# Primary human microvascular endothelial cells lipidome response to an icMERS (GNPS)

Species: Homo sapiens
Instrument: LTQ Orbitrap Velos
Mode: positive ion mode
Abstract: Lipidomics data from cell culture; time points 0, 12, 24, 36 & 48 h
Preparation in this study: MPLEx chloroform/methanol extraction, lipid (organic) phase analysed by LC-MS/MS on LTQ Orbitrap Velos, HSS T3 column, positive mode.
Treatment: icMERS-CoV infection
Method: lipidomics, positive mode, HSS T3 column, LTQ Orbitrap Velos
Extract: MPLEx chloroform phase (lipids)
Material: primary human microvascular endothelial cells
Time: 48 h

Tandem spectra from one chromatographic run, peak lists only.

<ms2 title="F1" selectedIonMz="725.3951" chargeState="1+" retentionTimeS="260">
<mzs>340.026 351.339 708.355 716.575</mzs>
<intensities>15.3 45.4 100.0 7.6</intensities>
</ms2>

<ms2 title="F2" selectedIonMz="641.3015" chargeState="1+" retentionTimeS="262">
<mzs>267.297 340.076 503.400 542.500 611.331 623.238 624.318 625.007 632.934 633.550</mzs>
<intensities>27.1 15.1 6.6 7.5 28.1 23.0 77.8 7.1 100.0 28.4</intensities>
</ms2>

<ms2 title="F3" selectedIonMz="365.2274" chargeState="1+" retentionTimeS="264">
<mzs>100.058 101.138 302.164 305.186 307.284 308.086 333.211 335.303 347.187 348.273</mzs>
<intensities>27.3 28.0 11.9 22.8 13.1 11.4 11.9 10.9 100.0 33.2</intensities>
</ms2>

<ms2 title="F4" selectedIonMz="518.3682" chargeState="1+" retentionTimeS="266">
<mzs>142.159 143.118 143.162</mzs>
<intensities>79.6 100.0 31.9</intensities>
</ms2>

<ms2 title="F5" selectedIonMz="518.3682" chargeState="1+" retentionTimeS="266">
<mzs>142.156 143.117 501.273 509.892</mzs>
<intensities>37.3 100.0 14.2 7.8</intensities>
</ms2>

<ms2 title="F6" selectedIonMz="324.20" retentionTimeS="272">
<mzs>140.120 152.149 193.155 211.221 240.147 255.257 267.232 289.176 306.174 307.278</mzs>
<intensities>44.9 37.2 22.3 25.4 42.8 100.0 18.8 38.4 78.8 43.3</intensities>
</ms2>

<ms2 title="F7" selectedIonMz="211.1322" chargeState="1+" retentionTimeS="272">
<mzs>109.101 119.085 123.080 123.117 147.117 151.111 165.127 175.111 193.122 211.131</mzs>
<intensities>10.6 8.8 14.6 11.3 23.9 100.0 15.4 13.3 26.8 28.3</intensities>
</ms2>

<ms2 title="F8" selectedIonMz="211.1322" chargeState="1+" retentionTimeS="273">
<mzs>109.099 123.089 147.122 151.107 153.151 165.135 169.131 175.196 193.128</mzs>
<intensities>4.2 4.1 38.8 9.2 7.2 12.7 7.8 14.5 100.0</intensities>
</ms2>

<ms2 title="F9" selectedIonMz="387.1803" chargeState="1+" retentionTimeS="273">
<mzs>105.069 171.149 183.062 195.099 255.120 313.161 331.130</mzs>
<intensities>100.0 4.2 7.8 5.8 11.5 4.4 15.4</intensities>
</ms2>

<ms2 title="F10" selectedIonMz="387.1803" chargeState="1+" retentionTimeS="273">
<mzs>105.066 127.019 171.139 183.081 195.116 255.124 263.114 281.061 313.167 331.137</mzs>
<intensities>100.0 14.4 20.3 10.6 14.1 30.0 15.6 41.7 16.2 59.3</intensities>
</ms2>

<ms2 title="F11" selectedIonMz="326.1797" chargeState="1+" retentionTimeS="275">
<mzs>89.050 133.081 177.112 221.090 255.097 309.174</mzs>
<intensities>4.1 21.1 4.5 32.6 5.4 100.0</intensities>
</ms2>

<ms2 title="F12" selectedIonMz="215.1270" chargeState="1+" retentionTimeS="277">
<mzs>95.104 97.112 99.103 123.088 137.145 155.189 157.150 181.203 197.107 198.212</mzs>
<intensities>14.7 100.0 24.8 50.2 9.3 22.9 14.7 16.9 49.6 6.3</intensities>
</ms2>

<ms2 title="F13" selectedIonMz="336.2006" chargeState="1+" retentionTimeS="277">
<mzs>97.078 115.138 123.124 201.140 251.191 252.137 291.251 301.218 318.194 319.189</mzs>
<intensities>17.8 17.3 28.8 9.7 12.6 11.1 21.5 23.4 100.0 64.0</intensities>
</ms2>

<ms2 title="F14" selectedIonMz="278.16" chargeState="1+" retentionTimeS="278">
<mzs>115.135 143.026 181.180 204.250 215.227 221.120 222.222 243.139 260.255 261.202</mzs>
<intensities>15.8 15.6 14.3 27.8 100.0 14.5 42.6 60.8 87.5 40.4</intensities>
</ms2>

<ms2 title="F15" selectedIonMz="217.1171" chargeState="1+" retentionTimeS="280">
<mzs>83.081 98.086 113.087 138.059 155.082 156.096 172.069 173.107 187.108 199.138</mzs>
<intensities>43.4 100.0 44.5 53.9 48.3 51.6 33.5 32.2 45.5 39.1</intensities>
</ms2>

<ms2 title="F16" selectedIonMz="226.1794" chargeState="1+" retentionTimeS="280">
<mzs>95.085 121.101 163.148 173.132 180.174 181.158 198.185 208.169 209.153 226.180</mzs>
<intensities>5.8 5.5 31.0 7.8 50.4 16.1 21.2 56.7 6.1 100.0</intensities>
</ms2>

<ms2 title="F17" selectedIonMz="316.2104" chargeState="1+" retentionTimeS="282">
<mzs>102.110 123.117 176.154 216.103 253.191 255.248 260.161 281.166 298.179 299.141</mzs>
<intensities>100.0 17.9 11.9 76.1 6.0 7.2 5.7 6.9 15.0 27.0</intensities>
</ms2>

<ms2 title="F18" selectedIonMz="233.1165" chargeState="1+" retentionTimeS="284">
<mzs>149.059 205.122 233.117</mzs>
<intensities>77.4 100.0 45.7</intensities>
</ms2>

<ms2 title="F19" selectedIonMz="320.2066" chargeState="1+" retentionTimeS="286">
<mzs>97.073 113.043 127.106 185.139 227.049 235.170 245.180 285.119 302.267 303.193</mzs>
<intensities>9.3 21.3 9.3 23.5 11.0 9.5 14.3 39.2 33.1 100.0</intensities>
</ms2>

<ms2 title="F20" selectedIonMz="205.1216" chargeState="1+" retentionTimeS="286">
<mzs>95.081 109.063 137.147 147.145 149.089 161.173 163.115 177.126 187.109 188.146</mzs>
<intensities>8.3 9.3 8.1 16.1 52.5 11.2 44.0 30.8 100.0 19.4</intensities>
</ms2>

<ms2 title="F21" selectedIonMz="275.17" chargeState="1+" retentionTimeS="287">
<mzs>59.014 153.080 215.136 217.143 219.137 233.181 240.193 247.160 257.124 258.196</mzs>
<intensities>35.9 14.6 15.1 14.2 85.6 17.2 20.0 12.7 94.2 100.0</intensities>
</ms2>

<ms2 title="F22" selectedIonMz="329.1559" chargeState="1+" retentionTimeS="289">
<mzs>123.032 137.013 181.105 183.053 195.144 197.080 252.984 255.123 269.265 311.210</mzs>
<intensities>15.4 31.1 18.6 27.5 18.1 36.1 17.5 100.0 8.7 20.0</intensities>
</ms2>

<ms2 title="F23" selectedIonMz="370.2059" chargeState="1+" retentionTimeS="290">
<mzs>89.075 133.091 177.125 221.094 265.121 352.317 353.216</mzs>
<intensities>6.9 9.0 17.4 6.8 21.8 8.2 100.0</intensities>
</ms2>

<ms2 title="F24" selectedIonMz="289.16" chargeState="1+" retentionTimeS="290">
<mzs>97.062 140.143 149.059 170.153 243.173 250.237 271.168</mzs>
<intensities>17.1 24.1 79.2 100.0 16.1 13.7 36.2</intensities>
</ms2>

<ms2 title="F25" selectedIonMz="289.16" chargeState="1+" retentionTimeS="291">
<mzs>167.142 195.214 229.182 231.252 233.279 243.251 247.270 254.249 271.167 272.170</mzs>
<intensities>17.3 9.6 12.1 15.4 12.7 9.7 14.1 11.7 100.0 51.4</intensities>
</ms2>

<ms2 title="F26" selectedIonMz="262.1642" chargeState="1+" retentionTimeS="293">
<mzs>99.120 109.043 113.130 139.084 149.160 185.166 217.141 227.223 244.159 245.238</mzs>
<intensities>12.0 20.0 10.5 8.8 10.1 8.6 100.0 39.5 38.3 79.4</intensities>
</ms2>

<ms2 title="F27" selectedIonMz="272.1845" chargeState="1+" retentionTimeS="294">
<mzs>111.044 115.039 123.116 160.096 167.106 195.138 209.116 255.123 255.158 272.185</mzs>
<intensities>10.4 16.6 100.0 11.0 18.7 16.6 6.2 9.2 18.5 75.5</intensities>
</ms2>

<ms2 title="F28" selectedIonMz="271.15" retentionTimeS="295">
<mzs>113.082 137.136 139.041 171.124 197.201 211.139 225.212 235.237 253.145 254.231</mzs>
<intensities>100.0 14.1 17.1 53.2 29.9 28.4 31.3 19.6 90.3 28.1</intensities>
</ms2>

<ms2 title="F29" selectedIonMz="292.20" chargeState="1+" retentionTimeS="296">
<mzs>131.016 169.093 209.098 210.083 221.206 222.196 256.152 257.191 274.130 275.106</mzs>
<intensities>21.9 14.7 93.0 36.1 16.2 8.2 8.2 14.7 69.3 100.0</intensities>
</ms2>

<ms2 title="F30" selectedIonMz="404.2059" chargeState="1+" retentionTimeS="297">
<mzs>123.041 137.057 195.098 197.078 198.081 255.119 256.123 272.119 330.158 404.204</mzs>
<intensities>32.4 19.7 16.7 30.0 26.6 29.1 50.0 16.1 28.5 100.0</intensities>
</ms2>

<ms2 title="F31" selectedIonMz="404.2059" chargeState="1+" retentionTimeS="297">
<mzs>197.096 255.136 256.143 330.232 341.200 359.078 369.206 376.340 386.293 387.183</mzs>
<intensities>4.5 5.8 10.0 13.3 8.3 26.5 4.4 6.3 13.0 100.0</intensities>
</ms2>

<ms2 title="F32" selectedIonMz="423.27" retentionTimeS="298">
<mzs>377.262 378.264</mzs>
<intensities>23.4 100.0</intensities>
</ms2>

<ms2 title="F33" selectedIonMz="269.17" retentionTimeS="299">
<mzs>123.072 165.167 181.071 195.123 205.145 209.101 223.157 233.160 237.097 251.129</mzs>
<intensities>8.3 5.1 7.8 10.9 9.3 9.5 14.1 23.6 4.8 100.0</intensities>
</ms2>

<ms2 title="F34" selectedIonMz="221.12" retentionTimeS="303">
<mzs>99.058 123.117 151.170 161.142 163.119 165.043 175.147 179.165 193.169 203.153</mzs>
<intensities>100.0 7.1 7.8 16.6 16.6 34.2 15.0 14.9 15.1 97.2</intensities>
</ms2>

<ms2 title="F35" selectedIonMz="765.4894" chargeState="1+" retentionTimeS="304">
<mzs>390.248 580.678 731.951 735.232 747.644 748.574 749.559</mzs>
<intensities>100.0 10.9 7.0 4.9 8.8 4.4 13.2</intensities>
</ms2>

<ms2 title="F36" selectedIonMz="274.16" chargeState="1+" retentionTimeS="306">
<mzs>111.044 111.080 113.059 169.122 193.122 211.132 218.128 221.117 239.127 257.138</mzs>
<intensities>15.9 25.9 38.3 15.3 58.7 47.6 26.5 53.4 100.0 24.8</intensities>
</ms2>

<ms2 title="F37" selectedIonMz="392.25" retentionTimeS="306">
<mzs>308.196 374.243 392.253</mzs>
<intensities>100.0 49.2 49.5</intensities>
</ms2>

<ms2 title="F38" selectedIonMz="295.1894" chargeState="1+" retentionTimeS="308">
<mzs>123.053 137.083 159.138 177.146 179.118 221.177 237.131 259.181 277.194 278.155</mzs>
<intensities>33.1 20.2 26.1 20.7 24.9 17.3 20.1 18.8 100.0 16.8</intensities>
</ms2>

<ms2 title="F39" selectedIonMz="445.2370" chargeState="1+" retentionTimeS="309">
<mzs>137.135 181.115 195.097 253.133 255.171 311.192 313.179 371.249 385.273 429.116</mzs>
<intensities>18.0 32.5 66.9 52.7 14.2 29.9 50.9 100.0 23.2 20.4</intensities>
</ms2>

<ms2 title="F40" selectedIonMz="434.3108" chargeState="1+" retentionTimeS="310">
<mzs>123.140 371.132 376.255 376.884 388.403 389.301 399.268 404.382 416.261 417.291</mzs>
<intensities>5.7 6.1 100.0 9.6 13.8 21.2 16.9 5.0 25.6 14.7</intensities>
</ms2>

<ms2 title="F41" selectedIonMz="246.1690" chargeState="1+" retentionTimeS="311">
<mzs>211.171 228.187 229.117</mzs>
<intensities>21.5 13.8 100.0</intensities>
</ms2>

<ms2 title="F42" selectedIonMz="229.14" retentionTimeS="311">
<mzs>96.122 155.077 156.095 169.124 183.127 193.108 194.210 201.215 211.108 212.271</mzs>
<intensities>40.4 12.4 22.1 100.0 25.5 18.3 11.7 9.4 64.6 17.7</intensities>
</ms2>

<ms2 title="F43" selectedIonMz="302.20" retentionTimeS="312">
<mzs>218.164 228.166 267.157 275.205 284.200 285.170</mzs>
<intensities>5.5 4.7 6.9 100.0 6.1 12.4</intensities>
</ms2>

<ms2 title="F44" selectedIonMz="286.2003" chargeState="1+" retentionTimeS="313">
<mzs>169.135 188.198 240.202 241.120 251.235 268.159 269.159</mzs>
<intensities>6.9 4.1 10.3 4.1 15.8 30.5 100.0</intensities>
</ms2>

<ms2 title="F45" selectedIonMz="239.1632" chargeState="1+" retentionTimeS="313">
<mzs>109.103 113.145 123.104 163.113 179.128 181.129 193.168 203.162 211.156 221.119</mzs>
<intensities>5.3 7.9 14.1 6.6 10.5 22.5 12.2 16.7 5.7 100.0</intensities>
</ms2>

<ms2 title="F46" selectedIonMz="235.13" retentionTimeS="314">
<mzs>113.059 149.059 167.070 175.111 179.070 189.127 217.085 217.122 217.158 235.132</mzs>
<intensities>56.8 8.6 12.5 6.6 11.5 11.7 7.0 33.9 5.1 100.0</intensities>
</ms2>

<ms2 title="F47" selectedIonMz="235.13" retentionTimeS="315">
<mzs>113.047 135.089 167.072 175.112 177.144 179.074 189.128 193.130 207.178 217.148</mzs>
<intensities>67.9 5.6 29.3 9.3 10.7 10.4 11.5 12.4 5.8 100.0</intensities>
</ms2>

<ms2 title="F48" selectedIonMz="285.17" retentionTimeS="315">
<mzs>137.060 151.075 151.148 165.091 183.065 197.080 221.153 239.164 249.147 267.158</mzs>
<intensities>16.3 19.9 16.9 13.2 19.1 21.0 19.6 100.0 15.0 46.8</intensities>
</ms2>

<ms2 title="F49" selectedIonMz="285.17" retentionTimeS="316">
<mzs>123.162 167.189 183.102 197.122 221.189 225.118 239.155 249.165 267.130 268.150</mzs>
<intensities>5.6 8.6 7.3 7.8 10.0 6.9 53.1 9.7 100.0 10.1</intensities>
</ms2>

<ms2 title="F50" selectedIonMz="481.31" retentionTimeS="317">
<mzs>123.034 157.048 181.203 369.187 387.186 405.166 421.297 423.191 463.313 464.285</mzs>
<intensities>14.5 31.2 13.9 51.0 53.4 81.3 19.4 62.7 47.4 100.0</intensities>
</ms2>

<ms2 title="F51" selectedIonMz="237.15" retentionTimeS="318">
<mzs>115.066 121.141 167.097 177.149 179.108 191.192 195.105 201.178 209.109 219.125</mzs>
<intensities>8.4 5.7 13.0 8.9 33.9 7.8 7.2 6.4 7.1 100.0</intensities>
</ms2>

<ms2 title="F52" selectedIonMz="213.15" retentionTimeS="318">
<mzs>138.142 139.168 153.099 155.129 157.072 167.142 177.183 181.140 185.134 195.150</mzs>
<intensities>7.8 9.0 12.4 6.1 5.8 23.4 13.8 4.9 27.3 100.0</intensities>
</ms2>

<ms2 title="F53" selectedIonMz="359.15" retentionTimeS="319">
<mzs>91.054 302.186 303.189</mzs>
<intensities>37.1 100.0 54.7</intensities>
</ms2>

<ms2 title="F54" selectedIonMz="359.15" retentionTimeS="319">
<mzs>91.077 97.129 127.033 145.035 249.062 251.099 267.119 302.235 303.196 341.210</mzs>
<intensities>19.0 11.0 18.1 14.4 26.3 66.5 32.8 100.0 79.5 30.0</intensities>
</ms2>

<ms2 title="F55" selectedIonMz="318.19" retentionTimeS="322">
<mzs>111.049 113.093 125.090 137.116 157.023 171.075 255.162 283.148 300.322 301.168</mzs>
<intensities>14.6 37.9 12.0 11.5 20.9 11.1 35.3 52.7 42.5 100.0</intensities>
</ms2>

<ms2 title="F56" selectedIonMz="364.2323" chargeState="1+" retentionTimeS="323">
<mzs>111.114 113.150 123.153 290.329 301.234 308.263 319.227 329.246 346.256 347.197</mzs>
<intensities>7.5 17.6 10.8 20.4 8.1 7.7 8.1 8.3 100.0 21.4</intensities>
</ms2>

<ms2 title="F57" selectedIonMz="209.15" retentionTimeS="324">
<mzs>113.088 123.078 135.072 149.170 151.082 153.066 163.194 167.090 181.146 191.118</mzs>
<intensities>7.1 12.0 9.2 17.4 12.5 10.8 15.5 14.2 10.8 100.0</intensities>
</ms2>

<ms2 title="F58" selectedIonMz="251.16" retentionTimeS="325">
<mzs>123.060 175.143 187.176 191.105 193.135 195.085 205.130 209.115 215.127 233.116</mzs>
<intensities>42.2 9.3 8.9 14.6 12.7 7.8 9.8 19.2 19.8 100.0</intensities>
</ms2>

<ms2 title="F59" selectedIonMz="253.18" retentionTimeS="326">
<mzs>113.085 123.133 175.168 189.175 193.093 195.099 207.144 211.168 217.143 235.158</mzs>
<intensities>4.9 12.2 4.6 4.7 9.2 20.1 7.7 5.3 14.6 100.0</intensities>
</ms2>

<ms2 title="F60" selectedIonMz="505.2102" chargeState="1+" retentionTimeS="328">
<mzs>130.135 376.277 433.180 445.191 446.188 462.208 475.208 476.198 487.411 488.197</mzs>
<intensities>8.7 100.0 21.2 7.7 4.3 14.1 76.4 43.1 4.3 27.4</intensities>
</ms2>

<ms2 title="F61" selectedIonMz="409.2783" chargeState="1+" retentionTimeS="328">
<mzs>221.066 292.196 293.164 307.242 309.115 335.182 349.168 351.256 391.207 392.242</mzs>
<intensities>8.7 8.3 24.6 7.8 11.8 8.1 11.8 10.4 50.5 100.0</intensities>
</ms2>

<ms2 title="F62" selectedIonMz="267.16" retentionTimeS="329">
<mzs>121.098 123.092 127.074 139.124 169.107 207.203 209.152 221.158 231.152 249.161</mzs>
<intensities>8.2 17.9 7.2 5.3 12.0 6.8 23.8 11.0 17.4 100.0</intensities>
</ms2>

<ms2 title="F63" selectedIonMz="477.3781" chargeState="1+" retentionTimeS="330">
<mzs>102.088 255.086 269.069 376.326 377.267 378.343 403.224 419.243 459.311 460.334</mzs>
<intensities>100.0 6.4 4.1 22.4 17.0 4.9 7.4 5.5 11.6 10.2</intensities>
</ms2>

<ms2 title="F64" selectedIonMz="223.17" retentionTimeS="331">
<mzs>113.110 123.074 147.136 161.122 163.161 165.149 177.139 181.178 187.164 205.170</mzs>
<intensities>6.5 8.9 25.9 6.6 8.7 21.5 16.4 5.7 17.4 100.0</intensities>
</ms2>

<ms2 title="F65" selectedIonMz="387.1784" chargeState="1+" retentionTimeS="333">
<mzs>105.089 119.075 127.027 233.122 263.053 265.144 281.123 327.238 331.156 369.195</mzs>
<intensities>100.0 7.3 14.8 7.2 15.4 10.0 39.6 4.9 62.0 6.1</intensities>
</ms2>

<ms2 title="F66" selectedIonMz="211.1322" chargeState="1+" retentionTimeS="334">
<mzs>95.085 109.101 123.080 123.116 127.075 137.096 151.111 165.163 193.122 211.132</mzs>
<intensities>33.8 56.8 45.1 33.4 34.5 30.6 100.0 45.3 47.4 78.5</intensities>
</ms2>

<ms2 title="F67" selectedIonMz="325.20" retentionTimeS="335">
<mzs>123.085 137.082 179.165 251.161 265.224 267.121 279.271 289.251 293.238 307.182</mzs>
<intensities>15.3 17.0 12.2 10.2 14.4 20.1 20.8 15.5 16.0 100.0</intensities>
</ms2>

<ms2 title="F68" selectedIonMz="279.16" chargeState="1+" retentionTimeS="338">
<mzs>149.046 203.246 205.043 221.160 233.218 243.230 261.206</mzs>
<intensities>21.6 4.6 100.0 13.6 4.3 6.0 40.8</intensities>
</ms2>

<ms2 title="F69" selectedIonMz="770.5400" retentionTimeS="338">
<mzs>393.328 394.390 395.234 398.338 629.681 712.210 740.982 752.389 753.495 762.049</mzs>
<intensities>30.9 21.8 56.2 21.1 20.1 14.9 28.8 36.2 100.0 18.3</intensities>
</ms2>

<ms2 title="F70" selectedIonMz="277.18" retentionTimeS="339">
<mzs>149.084 155.150 165.064 203.073 217.197 219.083 221.115 231.050 249.247 259.129</mzs>
<intensities>11.9 18.1 7.2 13.2 11.5 12.1 99.5 9.4 8.9 100.0</intensities>
</ms2>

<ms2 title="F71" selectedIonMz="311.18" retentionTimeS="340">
<mzs>123.140 195.131 237.155 251.137 253.145 255.130 265.235 275.193 293.184 294.232</mzs>
<intensities>10.1 15.2 11.2 11.0 10.7 16.8 10.0 11.3 100.0 5.7</intensities>
</ms2>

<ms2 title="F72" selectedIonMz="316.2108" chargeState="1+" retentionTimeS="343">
<mzs>102.117 176.107 184.180 216.136 253.111 255.215 260.185 281.192 298.198 299.170</mzs>
<intensities>55.0 10.3 11.2 100.0 5.3 4.7 5.8 7.0 9.6 38.0</intensities>
</ms2>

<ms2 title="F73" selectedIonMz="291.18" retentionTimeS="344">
<mzs>149.128 179.037 221.120 231.068 233.164 235.069 245.173 255.182 273.175 274.175</mzs>
<intensities>7.0 20.0 100.0 6.2 12.8 75.7 8.9 7.2 58.1 12.6</intensities>
</ms2>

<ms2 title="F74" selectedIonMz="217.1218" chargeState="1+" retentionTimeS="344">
<mzs>149.128 155.102 159.112 161.105 173.128 175.189 182.236 189.084 199.147 200.114</mzs>
<intensities>13.1 16.7 26.6 16.4 24.9 38.1 15.4 85.5 100.0 42.2</intensities>
</ms2>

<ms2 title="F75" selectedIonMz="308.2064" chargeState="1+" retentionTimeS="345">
<mzs>207.153 224.105 225.109 273.230 290.182 291.241</mzs>
<intensities>100.0 41.7 13.0 5.3 45.8 33.7</intensities>
</ms2>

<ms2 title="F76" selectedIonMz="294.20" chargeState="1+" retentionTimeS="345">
<mzs>209.176 210.150 220.093 221.103 236.263 238.171 258.276 276.255 277.164 294.202</mzs>
<intensities>10.5 22.5 4.6 87.6 6.9 5.4 6.6 56.7 100.0 24.2</intensities>
</ms2>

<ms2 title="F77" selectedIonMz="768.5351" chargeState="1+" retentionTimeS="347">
<mzs>292.227 374.454 376.284 392.298 393.324 503.398 627.592 749.742 751.556</mzs>
<intensities>7.5 10.3 34.7 27.9 100.0 4.9 5.0 4.0 28.8</intensities>
</ms2>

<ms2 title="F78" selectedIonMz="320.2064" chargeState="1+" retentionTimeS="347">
<mzs>97.083 123.061 127.056 185.124 195.082 227.123 245.049 285.091 302.332 303.177</mzs>
<intensities>10.1 11.7 10.4 13.9 11.0 17.1 22.5 36.0 29.6 100.0</intensities>
</ms2>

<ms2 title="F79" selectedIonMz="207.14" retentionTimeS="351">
<mzs>113.019 133.116 137.151 149.093 151.158 161.186 163.143 165.087 179.132 189.134</mzs>
<intensities>12.8 8.6 10.1 36.8 16.0 20.4 10.9 19.4 19.7 100.0</intensities>
</ms2>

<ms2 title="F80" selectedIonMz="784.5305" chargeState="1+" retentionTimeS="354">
<mzs>120.934 133.085 184.069 199.133 208.000 342.326 387.892 393.310 409.305 577.607</mzs>
<intensities>4.9 7.3 4.9 13.1 6.2 5.0 5.2 14.5 100.0 6.1</intensities>
</ms2>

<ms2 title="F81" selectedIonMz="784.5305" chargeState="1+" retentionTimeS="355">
<mzs>393.300 398.267 408.289 409.300 599.619 697.590 749.569 754.894 766.759 767.566</mzs>
<intensities>31.8 8.1 6.5 100.0 5.8 6.6 9.7 20.9 14.5 10.9</intensities>
</ms2>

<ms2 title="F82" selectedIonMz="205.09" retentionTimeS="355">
<mzs>109.141 121.102 135.112 137.125 145.174 147.120 149.110 161.170 163.184 187.147</mzs>
<intensities>16.8 10.3 17.9 16.3 5.2 14.3 45.5 16.3 31.2 100.0</intensities>
</ms2>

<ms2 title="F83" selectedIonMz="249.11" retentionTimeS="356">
<mzs>99.092 127.061 149.071 175.081 179.090 189.118 191.139 203.155 221.102 231.155</mzs>
<intensities>7.9 33.8 51.7 15.1 7.2 18.3 8.1 21.4 27.0 100.0</intensities>
</ms2>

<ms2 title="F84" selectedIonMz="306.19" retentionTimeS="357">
<mzs>113.115 233.188 234.277 246.264 248.274 250.306 270.285 271.293 288.187 289.165</mzs>
<intensities>8.3 13.7 8.9 16.4 9.9 9.6 11.4 16.6 100.0 52.3</intensities>
</ms2>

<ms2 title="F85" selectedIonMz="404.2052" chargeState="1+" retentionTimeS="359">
<mzs>341.202 359.233 369.247 386.411 387.183</mzs>
<intensities>4.5 22.3 7.5 12.7 100.0</intensities>
</ms2>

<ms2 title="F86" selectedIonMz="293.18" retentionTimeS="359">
<mzs>101.077 193.211 209.131 210.102 219.071 233.190 235.173 247.196 257.272 275.203</mzs>
<intensities>26.2 10.0 53.8 18.0 8.9 11.8 14.4 10.9 20.0 100.0</intensities>
</ms2>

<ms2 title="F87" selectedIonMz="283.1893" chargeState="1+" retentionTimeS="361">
<mzs>95.085 109.101 119.049 121.101 123.116 137.096 219.174 223.169 247.169 265.122</mzs>
<intensities>6.3 14.4 100.0 6.0 14.4 6.8 6.0 6.7 11.4 8.3</intensities>
</ms2>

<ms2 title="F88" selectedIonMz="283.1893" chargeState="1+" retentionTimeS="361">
<mzs>119.032 181.054 223.127 237.147 239.165 247.162 265.122</mzs>
<intensities>10.7 4.0 6.2 12.5 10.3 10.9 100.0</intensities>
</ms2>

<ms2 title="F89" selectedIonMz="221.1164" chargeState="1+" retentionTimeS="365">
<mzs>99.044 137.059 149.059 165.054 175.111 179.106 193.086 193.122 203.106 221.117</mzs>
<intensities>43.5 21.4 9.5 43.5 12.2 29.1 9.6 27.1 18.8 100.0</intensities>
</ms2>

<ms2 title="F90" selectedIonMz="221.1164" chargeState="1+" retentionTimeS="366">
<mzs>99.068 149.139 161.181 163.141 165.087 179.109 193.174 203.142</mzs>
<intensities>100.0 7.0 6.6 15.2 45.3 11.2 9.9 64.5</intensities>
</ms2>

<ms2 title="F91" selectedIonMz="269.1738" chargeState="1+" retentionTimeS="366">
<mzs>123.104 195.096 209.158 211.149 223.167 227.172 233.208 237.183 251.155 252.177</mzs>
<intensities>18.7 22.4 14.1 5.3 11.6 5.7 18.4 10.4 100.0 5.0</intensities>
</ms2>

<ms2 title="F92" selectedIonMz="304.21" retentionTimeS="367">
<mzs>132.101 233.149 234.154 276.179 277.181</mzs>
<intensities>7.3 17.9 39.2 14.0 100.0</intensities>
</ms2>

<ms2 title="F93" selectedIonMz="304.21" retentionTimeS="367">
<mzs>113.116 169.139 211.167 233.172 234.105 237.213 269.037 277.261 286.271 287.173</mzs>
<intensities>11.7 16.0 42.2 11.7 27.2 13.2 29.6 32.0 55.2 100.0</intensities>
</ms2>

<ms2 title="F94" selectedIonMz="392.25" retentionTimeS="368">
<mzs>308.196 374.243 392.253</mzs>
<intensities>100.0 49.3 49.0</intensities>
</ms2>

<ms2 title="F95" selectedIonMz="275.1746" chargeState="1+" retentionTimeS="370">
<mzs>149.110 153.078 215.111 217.061 219.140 229.153 233.244 247.161 257.143 258.095</mzs>
<intensities>19.9 21.4 16.0 17.2 100.0 18.3 10.2 17.4 88.2 16.6</intensities>
</ms2>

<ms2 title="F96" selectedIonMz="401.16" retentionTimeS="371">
<mzs>119.044 201.109 265.079 311.187 329.124 383.162</mzs>
<intensities>7.5 22.8 100.0 4.8 22.0 84.7</intensities>
</ms2>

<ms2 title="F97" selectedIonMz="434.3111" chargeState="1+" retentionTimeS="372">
<mzs>113.089 157.173 167.093 371.242 376.300 388.280 389.247 399.203 416.321 417.221</mzs>
<intensities>6.0 7.4 5.8 9.6 100.0 13.2 18.6 7.5 33.0 17.1</intensities>
</ms2>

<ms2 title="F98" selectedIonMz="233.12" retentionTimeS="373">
<mzs>111.044 135.080 149.059 177.091 187.112 191.106 205.122 215.106 215.143 233.117</mzs>
<intensities>9.0 7.0 18.5 4.3 62.4 5.1 19.0 45.3 8.3 100.0</intensities>
</ms2>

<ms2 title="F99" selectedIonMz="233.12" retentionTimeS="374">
<mzs>111.046 149.115 163.120 175.125 177.101 187.135 189.205 191.151 205.163 215.132</mzs>
<intensities>7.7 9.1 4.5 5.7 6.2 100.0 5.7 9.2 27.6 65.7</intensities>
</ms2>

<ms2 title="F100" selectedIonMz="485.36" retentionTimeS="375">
<mzs>102.086 184.164 302.201 385.163 411.282 424.353 425.308 455.292 467.299 468.362</mzs>
<intensities>17.5 39.6 100.0 10.8 6.2 12.7 8.7 4.4 13.5 5.7</intensities>
</ms2>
